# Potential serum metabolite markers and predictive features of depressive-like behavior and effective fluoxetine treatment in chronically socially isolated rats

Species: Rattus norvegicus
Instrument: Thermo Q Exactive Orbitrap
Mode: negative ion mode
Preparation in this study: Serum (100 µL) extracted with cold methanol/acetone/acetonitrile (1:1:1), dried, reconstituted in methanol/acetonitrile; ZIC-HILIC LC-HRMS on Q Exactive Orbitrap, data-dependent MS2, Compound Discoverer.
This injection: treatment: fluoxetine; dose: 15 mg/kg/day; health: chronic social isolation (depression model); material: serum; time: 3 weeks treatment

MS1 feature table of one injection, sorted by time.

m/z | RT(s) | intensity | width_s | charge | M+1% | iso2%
144.0313 | 735 | 3.5e4 | 13 | - | - | -
250.0933 | 735 | 3.2e4 | 26 | - | - | -
191.0568 | 735 | 2.1e4 | 23 | - | - | -
128.0729 | 735 | 1.6e4 | 16 | - | - | -
163.0622 | 735 | 1.4e4 | 20 | - | - | -
253.0568 | 735 | 9.6e3 | 63 | - | - | -
247.0935 | 738 | 1.1e5 | 16 | - | - | -
89.0477 | 738 | 6.1e4 | 39 | - | - | -
176.0209 | 738 | 3.5e4 | 23 | - | - | -
115.0049 | 738 | 3.4e4 | 59 | - | - | -
269.0761 | 738 | 2.8e4 | 10 | - | - | -
160.0626 | 738 | 1.4e4 | 49 | - | - | -
101.0254 | 741 | 5.2e5 | 30 | 1 | 5 | -
200.0183 | 741 | 9.9e4 | 13 | - | - | -
88.0411 | 741 | 8.6e4 | 16 | - | - | -
219.0990 | 741 | 5.0e4 | 16 | - | - | -
138.0320 | 741 | 3.5e4 | 192 | - | - | -
227.0106 | 741 | 2.7e4 | 10 | - | - | -
378.2415 | 741 | 1.8e4 | 76 | - | - | -
154.0139 | 741 | 1.6e4 | 16 | - | - | -
172.0624 | 741 | 1.1e4 | 20 | - | - | -
73.9707 | 744 | 1.0e5 | 142 | - | - | -
112.9838 | 744 | 3.7e4 | 20 | - | - | -
93.0101 | 744 | 3.4e4 | 191 | - | - | -
452.9228 | 744 | 2.6e4 | 16 | - | - | -
111.0102 | 744 | 2.1e4 | 168 | - | - | -
229.0467 | 744 | 1.6e4 | 13 | - | - | -
126.9062 | 744 | 1.1e4 | 29 | - | - | -
160.0229 | 744 | 1.0e4 | 20 | - | - | -
68.0142 | 744 | 1.0e4 | 79 | - | - | -
129.9769 | 748 | 1.0e5 | 23 | - | - | -
520.9100 | 748 | 1.2e4 | 13 | - | - | -
162.0782 | 751 | 2.0e5 | 13 | - | - | -
128.9609 | 751 | 1.3e5 | 109 | - | - | -
292.9867 | 751 | 3.5e4 | 16 | - | - | -
360.9740 | 751 | 2.8e4 | 16 | - | - | -
178.8813 | 751 | 2.4e4 | 162 | - | - | -
428.9614 | 751 | 1.7e4 | 16 | - | - | -
230.0648 | 751 | 1.7e4 | 16 | - | - | -
204.0486 | 751 | 1.5e4 | 16 | - | - | -
496.9490 | 751 | 1.4e4 | 13 | - | - | -
375.1017 | 751 | 1.3e4 | 23 | - | - | -
145.9428 | 751 | 1.1e4 | 20 | - | - | -
217.0299 | 751 | 9.2e3 | 13 | - | - | -
171.0284 | 751 | 8.6e3 | 20 | - | - | -
146.0370 | 751 | 8.5e3 | 20 | - | - | -
261.0590 | 751 | 7.8e3 | 20 | - | - | -
75.0090 | 754 | 4.3e5 | 13 | - | - | -
174.0027 | 754 | 3.7e5 | 23 | 1 | 5 | -
201.0387 | 754 | 2.9e5 | 23 | - | - | -
132.8690 | 754 | 2.7e5 | 20 | - | - | -
227.1042 | 754 | 2.5e5 | 20 | 1 | 11 | -
269.0877 | 754 | 2.0e5 | 26 | 1 | 9 | -
134.8663 | 754 | 1.7e5 | 20 | - | - | -
155.8752 | 754 | 1.1e5 | 26 | - | - | -
307.1145 | 754 | 7.8e4 | 30 | 1 | 11 | -
136.8643 | 754 | 7.7e4 | 20 | - | - | -
157.8730 | 754 | 5.4e4 | 26 | - | - | -
247.0435 | 754 | 5.2e4 | 43 | - | - | -
308.0986 | 754 | 3.3e4 | 49 | - | - | -
300.1929 | 754 | 2.9e4 | 36 | - | - | -
150.9989 | 754 | 2.9e4 | 172 | - | - | -
858.4582 | 754 | 2.6e4 | 20 | - | - | -
218.9638 | 754 | 2.5e4 | 99 | - | - | -
281.1078 | 754 | 2.4e4 | 17 | - | - | -
295.0909 | 754 | 2.0e4 | 20 | - | - | -
112.0167 | 754 | 1.7e4 | 205 | - | - | -
166.0155 | 754 | 1.6e4 | 334 | - | - | -
197.9637 | 754 | 1.5e4 | 16 | - | - | -
240.9469 | 754 | 1.2e4 | 16 | - | - | -
332.9219 | 754 | 1.2e4 | 16 | - | - | -
180.8795 | 754 | 9.9e3 | 23 | - | - | -
326.9035 | 754 | 9.4e3 | 16 | - | - | -
163.9092 | 754 | 9.2e3 | 13 | - | - | -
170.9450 | 754 | 8.4e3 | 13 | - | - | -
324.0934 | 754 | 7.8e3 | 63 | - | - | -
89.0222 | 757 | 3.5e5 | 43 | - | - | -
225.0499 | 757 | 2.0e5 | 13 | - | - | -
141.0681 | 757 | 8.2e4 | 16 | - | - | -
172.9586 | 757 | 6.2e4 | 39 | - | - | -
89.0467 | 757 | 4.6e4 | 20 | - | - | -
400.1118 | 757 | 3.3e4 | 17 | - | - | -
307.0645 | 757 | 2.7e4 | 70 | - | - | -
588.3302 | 757 | 1.0e4 | 63 | - | - | -
185.0574 | 761 | 3.7e5 | 13 | - | - | -
89.0157 | 761 | 6.0e4 | 23 | - | - | -
121.0057 | 761 | 1.3e4 | 142 | - | - | -
129.0400 | 761 | 1.2e4 | 26 | - | - | -
77.0156 | 761 | 1.1e4 | 40 | - | - | -
155.9530 | 761 | 7.9e3 | 30 | - | - | -
75.0090 | 764 | 4.9e5 | 63 | - | - | -
129.0571 | 764 | 3.0e5 | 33 | - | - | -
175.0868 | 764 | 2.5e5 | 10 | - | - | -
147.0311 | 764 | 1.9e5 | 17 | - | - | -
132.0809 | 764 | 1.7e5 | 10 | - | - | -
157.0628 | 764 | 1.6e5 | 13 | - | - | -
210.0656 | 764 | 1.3e5 | 10 | - | - | -
175.0733 | 764 | 9.9e4 | 13 | - | - | -
243.9681 | 764 | 9.2e4 | 50 | - | - | -
89.0474 | 764 | 6.9e4 | 33 | - | - | -
114.0573 | 764 | 6.7e4 | 13 | - | - | -
259.0657 | 764 | 6.3e4 | 17 | - | - | -
286.1020 | 764 | 6.0e4 | 17 | - | - | -
232.0473 | 764 | 5.9e4 | 17 | - | - | -
171.9479 | 764 | 4.3e4 | 76 | - | - | -
187.0425 | 764 | 3.8e4 | 17 | - | - | -
361.0228 | 764 | 3.1e4 | 16 | - | - | -
126.0322 | 764 | 3.1e4 | 738 | - | - | -
73.0296 | 764 | 2.9e4 | 404 | - | - | -
148.9922 | 764 | 2.5e4 | 90 | - | - | -
134.0189 | 764 | 2.2e4 | 13 | - | - | -
150.0499 | 764 | 2.0e4 | 23 | - | - | -
99.9267 | 764 | 1.9e4 | 96 | - | - | -
165.0566 | 764 | 1.3e4 | 60 | - | - | -
126.9372 | 767 | 3.4e5 | 40 | - | - | -
286.0602 | 767 | 1.4e5 | 26 | 1 | 10 | -
221.0127 | 767 | 9.3e4 | 23 | - | - | -
310.0633 | 767 | 8.2e4 | 17 | - | - | -
632.2050 | 767 | 5.6e4 | 23 | - | - | -
129.0206 | 767 | 4.8e4 | 80 | - | - | -
152.0034 | 767 | 2.9e4 | 13 | - | - | -
251.0773 | 767 | 2.6e4 | 86 | - | - | -
194.1042 | 767 | 1.8e4 | 17 | - | - | -
229.9526 | 767 | 1.7e4 | 67 | - | - | -
267.0721 | 767 | 1.7e4 | 66 | - | - | -
175.0256 | 767 | 1.7e4 | 66 | - | - | -
429.1243 | 767 | 1.5e4 | 13 | - | - | -
94.0055 | 767 | 1.5e4 | 56 | - | - | -
244.9682 | 767 | 1.1e4 | 23 | - | - | -
224.0498 | 767 | 1.1e4 | 89 | - | - | -
191.0107 | 767 | 9.3e3 | 76 | - | - | -
802.5615 | 767 | 8.6e3 | 63 | - | - | -
97.0054 | 767 | 7.9e3 | 56 | - | - | -
61.9882 | 771 | 3.4e5 | 13 | - | - | -
378.0509 | 771 | 3.8e4 | 20 | - | - | -
446.0381 | 771 | 2.5e4 | 20 | - | - | -
171.0421 | 771 | 2.2e4 | 10 | - | - | -
284.1251 | 771 | 2.1e4 | 30 | - | - | -
134.0008 | 771 | 2.0e4 | 102 | - | - | -
132.8691 | 774 | 2.5e5 | 13 | - | - | -
220.0079 | 777 | 5.2e4 | 90 | - | - | -
832.8759 | 777 | 2.4e4 | 30 | 2 | 99 | -
529.7544 | 777 | 2.1e4 | 40 | 2 | 54 | -
633.2079 | 777 | 1.4e4 | 20 | - | - | -
401.2153 | 781 | 2.4e5 | 17 | 1 | 19 | -
268.0859 | 781 | 2.2e5 | 10 | - | - | -
282.0359 | 781 | 1.2e5 | 13 | - | - | -
89.0028 | 781 | 6.5e4 | 50 | - | - | -
178.0729 | 781 | 5.1e4 | 13 | - | - | -
89.0163 | 781 | 4.5e4 | 43 | - | - | -
112.9911 | 781 | 2.6e4 | 86 | - | - | -
423.1969 | 781 | 1.4e4 | 13 | - | - | -
166.0518 | 781 | 1.2e4 | 90 | - | - | -
91.0293 | 784 | 2.4e5 | 20 | - | - | -
233.0782 | 784 | 2.2e5 | 13 | - | - | -
296.0864 | 784 | 1.3e5 | 13 | - | - | -
71.0139 | 784 | 1.2e5 | 20 | - | - | -
303.1309 | 784 | 1.2e5 | 13 | - | - | -
549.1669 | 784 | 6.5e4 | 13 | - | - | -
364.0740 | 784 | 3.9e4 | 13 | - | - | -
135.9721 | 784 | 3.2e4 | 109 | - | - | -
280.0284 | 784 | 3.1e4 | 83 | - | - | -
185.0131 | 784 | 2.6e4 | 136 | - | - | -
255.0600 | 784 | 2.3e4 | 13 | - | - | -
266.0880 | 784 | 1.9e4 | 20 | - | - | -
432.0611 | 784 | 1.5e4 | 13 | - | - | -
308.9961 | 784 | 1.1e4 | 60 | - | - | -
139.0525 | 784 | 9.8e3 | 20 | - | - | -
201.0524 | 784 | 9.7e3 | 20 | - | - | -
176.8440 | 784 | 7.6e3 | 30 | - | - | -
96.0100 | 787 | 6.1e4 | 414 | - | - | -
262.9895 | 787 | 4.6e4 | 63 | - | - | -
112.9897 | 787 | 4.1e4 | 27 | - | - | -
540.3303 | 787 | 2.3e4 | 142 | - | - | -
232.9249 | 787 | 1.2e4 | 53 | - | - | -
170.9452 | 787 | 8.0e3 | 60 | - | - | -
132.8691 | 791 | 3.4e5 | 27 | - | - | -
131.0474 | 791 | 8.1e4 | 13 | - | - | -
89.0308 | 791 | 4.0e4 | 47 | - | - | -
242.0521 | 791 | 3.2e4 | 63 | - | - | -
236.0779 | 791 | 2.5e4 | 13 | - | - | -
384.9352 | 791 | 1.7e4 | 53 | - | - | -
387.1144 | 791 | 1.7e4 | 13 | - | - | -
312.1301 | 791 | 1.6e4 | 37 | - | - | -
309.1304 | 791 | 1.5e4 | 20 | - | - | -
126.9063 | 791 | 1.3e4 | 53 | - | - | -
77.0155 | 791 | 1.0e4 | 13 | - | - | -
238.9320 | 791 | 1.0e4 | 63 | - | - | -
94.9815 | 791 | 9.5e3 | 63 | - | - | -
160.0229 | 791 | 9.5e3 | 33 | - | - | -
164.8920 | 791 | 9.4e3 | 53 | - | - | -
192.9890 | 791 | 8.0e3 | 37 | - | - | -
199.0230 | 791 | 7.7e3 | 23 | - | - | -
332.9219 | 791 | 7.3e3 | 33 | - | - | -
174.0028 | 794 | 3.6e5 | 67 | - | - | -
129.9770 | 794 | 8.8e4 | 70 | - | - | -
83.0255 | 794 | 7.9e4 | 450 | - | - | -
102.9579 | 794 | 7.0e4 | 70 | - | - | -
89.0481 | 794 | 6.2e4 | 27 | - | - | -
172.9587 | 794 | 5.7e4 | 63 | - | - | -
